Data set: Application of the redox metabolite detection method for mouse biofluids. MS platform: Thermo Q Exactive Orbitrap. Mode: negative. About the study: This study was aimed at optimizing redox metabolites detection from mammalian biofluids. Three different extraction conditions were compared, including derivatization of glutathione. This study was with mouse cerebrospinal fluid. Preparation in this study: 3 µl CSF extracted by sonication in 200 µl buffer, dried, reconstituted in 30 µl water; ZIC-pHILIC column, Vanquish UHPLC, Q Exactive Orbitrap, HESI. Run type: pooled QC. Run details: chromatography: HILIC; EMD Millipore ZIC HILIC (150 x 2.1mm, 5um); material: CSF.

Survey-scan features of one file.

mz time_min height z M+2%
166.023 15.29 1.9e4 - -
120.046 15.29 1.6e4 - -
126.093 15.31 2.4e4 - -
416.842 15.31 1.7e4 - -
145.014 15.31 1.6e4 - -
169.087 15.34 4.6e4 - -
167.038 15.34 2.7e4 - -
112.999 15.34 2.2e4 - -
190.919 15.34 2.2e4 - -
105.936 15.34 1.7e4 - -
315.885 15.34 1.6e4 - -
173.046 15.34 1.6e4 - -
84.991 15.34 1.5e4 - -
207.103 15.36 1.8e4 - -
394.966 15.39 1.5e5 - -
182.010 15.39 2.5e4 - -
212.002 15.39 1.9e4 - -
159.030 15.39 1.6e4 - -
102.064 15.39 1.5e4 - -
174.954 15.41 2.3e4 - -
152.044 15.41 1.9e4 - -
235.905 15.41 1.8e4 - -
255.919 15.41 1.8e4 - -
130.051 15.41 1.5e4 - -
436.827 15.44 2.2e4 - -
224.028 15.44 2.0e4 - -
139.077 15.44 1.6e4 - -
239.202 15.44 1.5e4 - -
96.960 15.47 1.9e4 - -
111.028 15.47 1.7e4 - -
119.035 15.47 1.6e4 - -
121.066 15.47 1.5e4 - -
96.977 15.49 7.0e4 - -
288.887 15.49 3.0e4 - -
134.047 15.49 2.2e4 - -
252.944 15.49 2.0e4 - -
96.009 15.52 2.5e4 - -
234.933 15.52 2.1e4 - -
89.061 15.52 1.8e4 - -
294.135 15.52 1.7e4 - -
262.153 15.52 1.6e4 - -
145.014 15.54 1.7e4 - -
167.108 15.54 1.5e4 - -
197.155 15.54 1.5e4 - -
364.991 15.56 1.7e4 - -
151.040 15.57 1.7e5 - -
173.118 15.57 2.2e4 - -
128.997 15.57 1.7e4 - -
201.113 15.59 2.1e4 - -
227.129 15.59 2.0e4 - -
75.045 15.59 1.9e4 - -
179.056 15.59 1.9e4 - -
191.129 15.59 1.7e4 - -
166.066 15.62 1.9e4 - -
352.895 15.62 1.9e4 - -
94.030 15.62 1.9e4 - -
377.860 15.62 1.7e4 - -
89.043 15.62 1.6e4 - -
394.966 15.64 9.8e4 1 -
96.977 15.64 6.2e4 - -
223.076 15.64 2.2e4 - -
150.938 15.64 2.2e4 - -
130.051 15.64 1.9e4 - -
346.878 15.64 1.9e4 - -
139.015 15.64 1.5e4 - -
138.020 15.67 1.1e5 - -
169.087 15.67 4.3e4 - -
221.182 15.67 3.2e4 - -
238.889 15.67 3.2e4 - -
187.061 15.67 2.8e4 - -
211.134 15.67 2.1e4 - -
112.999 15.67 1.8e4 - -
212.075 15.67 1.7e4 - -
125.024 15.67 1.7e4 - -
179.989 15.67 1.6e4 - -
166.023 15.69 2.3e4 - -
158.976 15.69 2.2e4 - -
236.174 15.69 2.0e4 - -
130.087 15.69 1.8e4 - -
213.150 15.69 1.7e4 - -
186.115 15.69 1.6e4 - -
102.064 15.69 1.5e4 - -
276.932 15.72 2.2e4 - -
130.095 15.72 2.0e4 - -
265.164 15.72 2.0e4 - -
163.040 15.72 1.6e4 - -
172.917 15.74 2.3e4 - -
96.009 15.74 2.1e4 - -
120.996 15.74 1.5e4 - -
299.888 15.74 1.5e4 - -
191.020 15.77 2.9e4 - -
297.153 15.77 2.7e4 - -
145.014 15.77 2.5e4 - -
197.155 15.77 1.8e4 - -
86.025 15.77 1.7e4 - -
150.938 15.77 1.7e4 - -
108.046 15.79 2.1e4 - -
134.047 15.79 1.8e4 - -
111.028 15.79 1.8e4 - -
134.961 15.79 1.5e4 - -
73.029 15.82 1.2e5 - -
220.147 15.82 4.5e4 - -
159.103 15.82 2.2e4 - -
200.958 15.82 2.0e4 - -
72.970 15.82 1.6e4 - -
169.098 15.84 1.8e4 - -
212.002 15.84 1.5e4 - -
96.960 15.87 1.9e4 - -
113.036 15.87 1.8e4 - -
225.150 15.87 1.7e4 - -
392.835 15.87 1.5e4 - -
123.045 15.89 2.3e4 - -
414.846 15.92 3.0e4 - -
234.158 15.92 2.9e4 - -
207.139 15.92 2.0e4 - -
173.046 15.92 1.5e4 - -
96.977 15.94 5.9e4 - -
280.207 15.94 2.0e4 - -
125.024 15.94 1.9e4 - -
251.165 15.94 1.7e4 - -
197.097 15.94 1.6e4 - -
250.153 15.94 1.6e4 - -
240.059 15.94 1.6e4 - -
192.103 15.94 1.6e4 - -
152.989 15.94 1.5e4 - -
436.828 15.96 1.7e4 - -
150.938 15.97 2.1e4 - -
164.940 15.99 1.7e4 - -
312.915 16.02 3.2e4 - -
197.958 16.02 1.8e4 - -
126.020 16.02 1.7e4 - -
159.973 16.02 1.7e4 - -
213.150 16.02 1.6e4 - -
105.019 16.04 1.2e5 - -
147.030 16.04 1.2e5 - -
288.887 16.04 2.6e4 - -
249.171 16.04 2.5e4 - -
212.002 16.04 1.7e4 - -
105.936 16.04 1.5e4 - -
80.965 16.07 1.6e5 - -
138.020 16.07 1.3e5 - -
134.047 16.07 2.9e4 - -
213.143 16.07 2.5e4 - -
83.014 16.07 2.2e4 - -
221.118 16.07 2.2e4 - -
187.061 16.07 2.2e4 - -
94.030 16.07 1.9e4 - -
126.092 16.07 1.7e4 - -
139.040 16.07 1.7e4 - -
118.942 16.07 1.5e4 - -
225.150 16.07 1.5e4 - -
93.019 16.09 4.9e4 - -
144.976 16.09 2.8e4 - -
221.182 16.09 2.7e4 - -
296.883 16.09 2.6e4 - -
123.056 16.09 2.3e4 - -
166.044 16.09 2.2e4 - -
163.004 16.09 1.5e4 - -
153.031 16.12 1.8e4 - -
188.954 16.12 1.8e4 - -
89.061 16.12 1.7e4 - -
96.977 16.14 6.9e4 - -
223.134 16.14 3.2e4 - -
139.077 16.17 2.0e4 - -
268.925 16.17 1.8e4 - -
166.066 16.19 1.7e4 - -
434.843 16.21 1.6e4 - -
134.047 16.22 2.8e4 - -
284.268 16.22 2.7e4 - -
169.098 16.22 2.4e4 - -
416.842 16.22 1.6e4 - -
227.129 16.24 1.9e4 - -
270.893 16.24 1.7e4 - -
169.135 16.24 1.6e4 - -
464.991 16.24 1.5e4 - -
136.040 16.27 4.7e4 - -
96.960 16.27 2.7e4 - -
278.881 16.27 1.7e4 - -
135.945 16.30 2.2e4 - -
212.002 16.30 1.9e4 - -
163.040 16.30 1.6e4 - -
105.019 16.32 1.3e5 - -
152.989 16.32 2.3e4 - -
187.061 16.32 2.2e4 - -
125.097 16.32 2.2e4 - -
242.221 16.32 2.0e4 - -
191.129 16.32 1.6e4 - -
250.152 16.32 1.5e4 - -
169.087 16.35 3.9e4 - -
108.022 16.35 2.1e4 - -
109.029 16.35 1.9e4 - -
224.028 16.35 1.8e4 - -
262.153 16.35 1.6e4 - -
102.064 16.35 1.5e4 - -
168.949 16.35 1.5e4 - -
234.945 16.37 3.3e4 - -
392.864 16.37 2.9e4 - -
256.916 16.37 2.3e4 - -
260.929 16.37 1.7e4 - -
166.066 16.40 2.0e4 - -
197.958 16.40 1.7e4 - -
392.835 16.40 1.5e4 - -
74.994 16.42 4.4e4 - -
167.038 16.42 2.6e4 - -
179.056 16.42 2.0e4 - -
112.999 16.45 2.1e4 - -
312.172 16.45 1.9e4 - -
315.058 16.45 1.8e4 - -
74.025 16.45 1.5e4 - -
156.952 16.45 1.5e4 - -
187.134 16.45 1.5e4 - -
197.097 16.45 1.5e4 - -
394.965 16.47 1.4e5 1 -
75.045 16.47 1.6e4 - -
225.025 16.47 1.6e4 - -
130.087 16.47 1.6e4 - -
126.092 16.50 2.4e4 - -
200.957 16.50 2.2e4 - -
123.009 16.52 2.5e4 - -
221.118 16.52 1.9e4 - -
236.174 16.52 1.8e4 - -
97.029 16.52 1.5e4 - -
140.978 16.55 1.4e5 - -
134.047 16.55 2.6e4 - -
253.144 16.55 1.9e4 - -
362.855 16.55 1.8e4 - -
152.043 16.57 1.8e4 - -
352.894 16.57 1.7e4 - -
306.897 16.60 3.7e4 - -
167.038 16.60 2.5e4 - -
164.940 16.60 2.1e4 - -
197.155 16.60 1.9e4 - -
179.989 16.60 1.8e4 - -
221.182 16.62 2.7e4 - -
191.129 16.62 2.0e4 - -
296.883 16.62 1.9e4 - -
240.059 16.62 1.9e4 - -
173.118 16.62 1.9e4 - -
250.152 16.62 1.7e4 - -
278.881 16.62 1.6e4 - -
108.046 16.65 2.0e4 - -
113.036 16.65 1.7e4 - -
194.906 16.65 1.5e4 - -
241.057 16.65 1.5e4 - -
434.843 16.67 2.5e4 - -
187.061 16.67 2.2e4 - -
316.883 16.67 1.9e4 - -
174.954 16.67 1.7e4 - -
138.942 16.70 3.3e4 - -
167.038 16.70 2.8e4 - -
163.113 16.70 2.8e4 - -
139.077 16.70 1.6e4 - -
242.221 16.70 1.5e4 - -
115.040 16.72 1.4e5 - -
169.087 16.72 4.4e4 - -
346.877 16.72 2.2e4 - -
102.064 16.72 2.1e4 - -
234.933 16.72 1.9e4 - -
394.965 16.74 1.3e5 1 -
306.985 16.74 2.2e4 - -
199.134 16.75 3.2e4 - -
172.917 16.75 2.0e4 - -
97.030 16.75 1.9e4 - -
212.002 16.75 1.8e4 - -
315.058 16.75 1.7e4 - -
152.989 16.75 1.5e4 - -
406.903 16.77 9.7e4 - -
326.188 16.80 2.3e4 - -
123.009 16.80 2.1e4 - -
251.165 16.80 1.7e4 - -
172.106 16.80 1.5e4 - -
166.015 16.82 1.8e4 - -
197.097 16.82 1.6e4 - -
126.092 16.82 1.6e4 - -
408.900 16.82 1.5e4 - -
96.977 16.85 6.0e4 - -
108.046 16.85 2.2e4 - -
306.986 16.85 2.0e4 - -
223.077 16.85 1.7e4 - -
89.061 16.85 1.7e4 - -
356.875 16.85 1.5e4 - -
314.886 16.87 1.3e5 - -
100.040 16.87 4.0e4 - -
75.045 16.87 1.8e4 - -
152.044 16.87 1.7e4 - -
109.029 16.87 1.7e4 - -
360.888 16.90 1.6e4 - -
145.014 16.90 1.6e4 - -
147.030 16.92 1.2e5 - -
332.897 16.92 5.0e4 - -
96.009 16.92 2.9e4 - -
143.035 16.92 2.8e4 - -
197.958 16.92 2.1e4 - -
151.051 16.92 1.6e4 - -
134.047 16.95 2.8e4 - -
211.134 16.95 2.7e4 - -
150.938 16.95 2.3e4 - -
149.061 16.95 2.3e4 - -
213.150 16.95 2.0e4 - -
94.030 16.95 1.6e4 - -
211.145 16.95 1.5e4 - -
194.940 16.97 2.2e4 - -
183.139 16.97 2.0e4 - -
212.075 16.97 2.0e4 - -
158.976 16.97 1.9e4 - -
169.087 17.00 3.9e4 - -
96.960 17.00 2.2e4 - -
223.076 17.00 2.1e4 - -
125.097 17.00 2.1e4 - -
190.919 17.00 1.9e4 - -
221.155 17.00 1.7e4 - -
153.031 17.02 2.2e4 - -
166.044 17.02 2.0e4 - -
123.056 17.02 1.9e4 - -
416.853 17.02 1.7e4 - -
129.092 17.05 1.8e5 - -
130.087 17.05 2.2e4 - -
163.040 17.05 1.9e4 - -
300.917 17.05 1.6e4 - -
394.966 17.07 1.1e5 - -
97.030 17.07 1.9e4 - -
227.129 17.07 1.9e4 - -
434.844 17.07 1.7e4 - -
77.970 17.07 1.7e4 - -
116.072 17.07 1.5e4 - -
232.937 17.10 3.8e4 - -
126.092 17.10 2.6e4 - -
188.954 17.10 2.1e4 - -
194.906 17.10 2.0e4 - -
125.024 17.10 1.9e4 - -
382.866 17.10 1.8e4 - -
355.878 17.10 1.7e4 - -
213.150 17.10 1.6e4 - -
151.051 17.12 1.9e4 - -
167.108 17.12 1.6e4 - -
394.965 17.15 1.4e5 - -
388.855 17.15 2.7e4 - -
233.191 17.15 2.4e4 - -
221.118 17.15 2.1e4 - -
260.929 17.15 1.8e4 - -
89.061 17.15 1.6e4 - -
169.087 17.17 3.9e4 - -
168.961 17.17 3.5e4 - -
252.944 17.17 2.8e4 - -
167.071 17.17 1.5e4 - -
130.096 17.20 2.0e4 - -
276.932 17.20 1.9e4 - -
286.923 17.20 1.6e4 - -
113.097 17.20 1.5e4 - -
86.025 17.23 2.7e4 - -
225.186 17.23 2.4e4 - -
436.827 17.23 2.1e4 - -
179.056 17.23 1.9e4 - -
127.051 17.23 1.5e4 - -
116.080 17.25 3.8e4 - -
407.903 17.25 2.6e4 - -
239.202 17.25 1.7e4 - -
115.004 17.28 4.6e4 - -
102.064 17.28 2.4e4 - -
326.188 17.28 2.0e4 - -
234.933 17.28 1.8e4 - -
239.140 17.28 1.6e4 - -
191.020 17.30 2.3e4 - -
145.014 17.30 2.1e4 - -
123.045 17.30 2.1e4 - -
270.893 17.30 1.8e4 - -
196.936 17.33 2.0e4 - -
152.044 17.33 1.8e4 - -
221.118 17.33 1.7e4 - -
315.058 17.33 1.6e4 - -
191.129 17.35 2.1e4 - -
183.139 17.35 1.7e4 - -
150.938 17.35 1.7e4 - -
377.860 17.35 1.5e4 - -
362.855 17.35 1.5e4 - -
156.908 17.38 2.9e4 - -
172.917 17.38 1.8e4 - -
134.047 17.40 2.6e4 - -
315.885 17.40 2.5e4 - -
348.862 17.40 1.7e4 - -
278.881 17.40 1.6e4 - -
135.945 17.40 1.5e4 - -
188.955 17.43 2.2e4 - -
240.059 17.43 2.0e4 - -
169.098 17.43 1.8e4 - -
130.051 17.43 1.7e4 - -
392.835 17.43 1.5e4 - -
436.828 17.45 2.3e4 - -
164.940 17.45 1.9e4 - -
201.077 17.45 1.8e4 - -
113.036 17.45 1.8e4 - -
111.028 17.45 1.5e4 - -
329.925 17.48 4.4e4 - -
169.087 17.48 4.0e4 - -
167.038 17.48 3.1e4 - -
134.047 17.48 2.7e4 - -
144.976 17.48 2.6e4 - -
173.958 17.48 2.2e4 - -
350.870 17.48 2.1e4 - -
352.894 17.48 1.7e4 - -
